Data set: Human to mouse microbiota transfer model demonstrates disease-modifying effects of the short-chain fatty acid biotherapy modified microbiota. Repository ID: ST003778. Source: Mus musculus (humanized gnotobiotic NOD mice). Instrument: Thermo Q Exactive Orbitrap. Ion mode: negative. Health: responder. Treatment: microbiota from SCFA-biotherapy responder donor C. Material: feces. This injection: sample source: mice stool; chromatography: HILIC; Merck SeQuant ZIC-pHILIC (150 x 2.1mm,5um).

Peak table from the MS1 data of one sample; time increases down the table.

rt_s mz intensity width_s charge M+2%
649 463.0870 7.0e5 11 - -
649 248.0775 6.9e5 4 - -
649 252.0875 5.8e5 54 - -
649 210.0768 5.7e5 27 - -
649 289.0711 5.2e5 16 - -
649 298.1052 4.8e5 7 - -
650 282.0290 2.4e6 15 - -
650 188.0352 2.2e6 15 - -
650 111.0198 7.1e5 19 - -
650 432.0605 6.2e5 10 - -
650 190.0719 4.2e5 6 - -
650 255.0980 4.0e5 13 - -
650 120.0454 3.8e5 9 - -
651 242.0224 2.9e6 15 - -
651 206.0720 2.3e6 12 - -
651 229.0186 1.3e6 21 - -
651 288.1088 1.3e6 34 - -
651 187.0611 1.3e6 35 - -
651 473.1418 1.1e6 12 - -
651 318.0829 9.1e5 14 - -
651 169.0505 9.1e5 11 - -
651 556.1512 8.0e5 9 - -
651 206.1239 7.5e5 8 - -
651 399.1510 6.3e5 43 - -
651 263.0224 4.5e5 7 - -
651 277.1285 4.2e5 5 - -
652 496.1076 2.4e6 11 1 -
652 329.0477 2.3e6 17 - -
652 200.0564 9.0e5 29 - -
652 250.0098 7.4e5 14 - -
652 132.0451 7.0e5 13 - -
652 398.0549 6.7e5 11 - -
652 163.0399 6.2e5 25 - -
652 201.0767 4.1e5 10 - -
652 126.0560 3.4e5 25 - -
652 121.0293 3.0e5 9 - -
653 535.1527 2.3e6 9 1 -
653 206.0139 2.2e6 17 - -
653 288.0708 1.4e6 20 - -
653 534.1689 1.1e6 11 - -
653 145.0505 9.5e5 26 - -
653 557.1355 7.1e5 13 - -
653 162.0630 5.9e5 10 - -
653 157.0133 5.7e5 18 - -
653 94.0297 3.2e5 14 - -
654 153.0289 1.3e6 13 - -
654 128.0716 8.4e5 15 - -
654 276.0981 8.3e5 14 - -
654 389.1559 8.1e5 25 - -
654 192.0052 7.9e5 15 - -
654 334.1037 7.9e5 13 - -
654 495.1239 6.8e5 10 - -
654 304.1031 5.7e5 33 - -
654 325.1161 5.4e5 28 - -
654 230.1031 5.1e5 15 - -
655 433.0877 1.2e6 13 - -
655 264.0738 1.2e6 21 - -
655 365.0985 9.9e5 12 - -
655 328.0638 7.8e5 15 - -
655 283.0935 7.0e5 15 - -
655 290.0586 5.9e5 15 - -
655 258.0613 5.7e5 36 - -
655 180.0777 4.2e5 15 - -
655 242.0672 4.1e5 27 - -
655 292.1407 4.0e5 7 - -
655 228.0399 3.8e5 11 - -
655 344.1467 3.3e5 9 - -
655 147.0663 2.8e5 30 - -
656 270.0701 8.6e5 11 - -
656 271.0934 7.0e5 15 - -
656 218.1113 6.5e5 14 - -
656 196.0286 6.4e5 10 - -
656 303.1197 5.8e5 35 - -
656 223.0830 5.4e5 15 - -
656 328.1517 5.0e5 7 - -
656 256.2363 4.0e5 34 - -
656 213.0418 3.7e5 25 - -
656 211.0613 3.6e5 27 - -
656 315.1199 3.4e5 35 - -
656 267.0942 2.5e6 17 - -
656 203.0669 8.6e5 17 - -
656 310.0182 4.8e5 14 - -
656 310.0927 3.8e5 7 - -
656 215.1032 3.8e5 10 - -
656 100.9821 3.6e5 7 - -
657 299.1365 2.4e6 14 1 -
657 350.0712 2.0e6 18 - -
657 397.1606 9.5e5 31 - -
657 250.0390 8.0e5 22 - -
657 131.0348 7.2e5 24 - -
657 283.2644 4.9e5 36 - -
657 248.0174 4.3e5 9 - -
657 225.0384 3.4e5 22 - -
657 346.1139 3.1e5 25 - -
658 175.0247 9.6e5 15 - -
658 323.0780 7.3e5 26 - -
658 371.2184 6.8e5 109 - -
658 415.0878 3.5e5 18 - -
658 307.1035 3.5e5 70 - -
658 245.1028 3.3e5 36 - -
658 173.0455 3.1e5 8 - -
658 111.0451 2.9e5 17 - -
659 146.0458 2.2e6 26 - -
659 563.1394 1.0e6 26 - -
659 254.1030 7.2e5 18 - -
659 261.0618 4.8e5 18 - -
659 240.0868 2.8e5 26 - -
660 223.0612 4.6e5 20 - -
660 351.1557 4.2e5 27 - -
660 243.0177 3.6e5 40 - -
660 351.0754 3.0e5 8 - -
660 141.0193 2.9e5 26 - -
661 150.0419 5.9e5 16 - -
661 184.0330 5.3e5 23 - -
661 346.1616 3.9e5 17 - -
662 231.0507 2.7e6 22 - -
662 259.0933 6.9e5 15 - -
662 216.0511 3.8e5 16 - -
662 301.1408 3.2e5 19 - -
663 147.0307 2.1e6 28 - -
663 154.0510 1.2e6 23 - -
663 131.0906 6.5e5 16 - -
663 138.0197 5.4e5 35 - -
663 115.0036 5.3e5 35 - -
663 177.0667 4.2e5 15 - -
663 137.0244 3.5e5 19 - -
663 178.0718 3.5e5 20 - -
663 273.0867 3.2e5 15 - -
663 298.1052 2.9e5 8 - -
663 173.5399 2.9e5 15 - -
664 445.1396 4.6e5 16 - -
664 309.1451 4.0e5 18 - -
664 221.0301 3.4e5 14 - -
664 251.0230 3.0e5 15 - -
664 236.0549 2.8e5 17 - -
665 137.1044 2.1e6 18 - -
665 182.0128 7.6e5 13 - -
665 211.0723 5.2e5 23 - -
665 360.1419 4.6e5 28 - -
665 385.1733 3.2e5 15 - -
666 276.0735 1.9e6 16 - -
666 261.1344 1.4e6 15 - -
666 241.0828 6.2e5 18 - -
666 181.0596 5.3e5 16 - -
666 144.0301 5.0e5 16 - -
666 155.0349 4.8e5 23 - -
666 341.0871 3.8e5 21 - -
666 283.1303 3.7e5 20 - -
666 171.0774 3.5e5 17 - -
666 343.1265 3.2e5 18 - -
666 197.0820 3.2e5 42 - -
666 195.0660 3.0e5 12 - -
666 316.1515 3.0e5 37 - -
667 174.0771 2.4e6 16 1 -
667 312.1083 3.6e5 23 - -
667 234.0519 3.4e5 16 - -
667 87.0086 3.0e5 26 - -
667 216.0599 2.8e5 14 - -
668 204.0302 1.4e6 16 - -
668 182.0571 1.1e6 21 - -
668 230.0757 9.6e5 19 - -
668 455.0963 5.4e5 16 - -
668 298.0558 4.3e5 17 - -
668 279.0976 2.9e5 38 - -
668 333.1300 2.8e5 26 - -
669 332.0776 9.0e5 16 - -
669 233.0778 3.9e5 24 - -
669 259.0715 3.7e5 16 - -
669 194.5617 2.8e5 11 - -
670 288.1279 9.3e5 20 1 -
670 191.0825 9.1e5 15 - -
670 246.0616 4.4e5 15 - -
670 250.0720 4.4e5 20 - -
670 447.2094 3.6e5 15 - -
671 116.0716 2.0e6 16 - -
671 89.0242 1.2e6 24 - -
671 277.1291 7.5e5 24 - -
671 184.0251 5.7e5 22 - -
671 285.0612 5.0e5 26 - -
671 324.1046 4.0e5 15 - -
671 427.1388 3.4e5 12 - -
671 243.0612 3.3e5 17 - -
672 218.0666 1.0e6 26 - -
672 137.0356 8.9e5 17 - -
672 356.1467 4.3e5 22 - -
672 172.0251 3.0e5 16 - -
673 273.0615 1.5e6 31 - -
673 239.1037 1.5e6 16 - -
673 197.0930 6.9e5 14 - -
673 325.0983 6.4e5 13 - -
673 323.1237 5.4e5 18 - -
673 470.1889 4.3e5 38 - -
673 291.0719 3.1e5 22 - -
674 139.0070 2.6e6 14 - -
674 202.0179 2.1e6 16 - -
674 179.0824 9.5e5 16 - -
674 189.0336 4.6e5 19 - -
674 231.0757 3.7e5 16 - -
675 122.9755 1.6e6 15 - -
675 197.0125 1.1e6 15 - -
